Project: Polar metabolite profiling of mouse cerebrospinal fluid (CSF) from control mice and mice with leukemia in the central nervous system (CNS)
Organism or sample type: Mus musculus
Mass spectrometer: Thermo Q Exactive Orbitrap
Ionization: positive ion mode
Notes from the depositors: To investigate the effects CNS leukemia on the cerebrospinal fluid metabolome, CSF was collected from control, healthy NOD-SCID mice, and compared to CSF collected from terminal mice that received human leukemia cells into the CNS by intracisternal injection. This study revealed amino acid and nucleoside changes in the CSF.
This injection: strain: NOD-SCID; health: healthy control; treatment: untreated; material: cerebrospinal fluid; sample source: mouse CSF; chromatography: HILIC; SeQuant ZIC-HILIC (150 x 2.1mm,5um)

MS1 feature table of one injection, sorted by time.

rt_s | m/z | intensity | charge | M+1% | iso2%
1073 | 251.054 | 2.4e5 | - | - | -
1076 | 243.980 | 2.4e5 | - | - | -
1083 | 252.048 | 2.0e5 | - | - | -
1084 | 250.050 | 2.5e6 | - | - | -
1110 | 142.050 | 3.6e5 | - | - | -
1110 | 202.068 | 2.1e5 | - | - | -
1112 | 115.123 | 2.5e6 | - | - | -
1114 | 144.065 | 5.5e5 | 1 | 8 | -
1119 | 318.899 | 9.0e5 | - | - | -
1119 | 296.917 | 4.7e5 | - | - | -
1119 | 252.928 | 3.4e5 | - | - | -
1119 | 207.073 | 3.1e5 | - | - | -
1119 | 175.119 | 3.1e5 | - | - | -
1119 | 380.899 | 2.2e5 | - | - | -
1138 | 104.070 | 8.6e5 | - | - | -
1140 | 143.039 | 8.8e5 | - | - | -
1151 | 115.123 | 2.5e6 | - | - | -
1227 | 143.039 | 1.3e6 | - | - | -
1247 | 144.065 | 4.4e5 | - | - | -
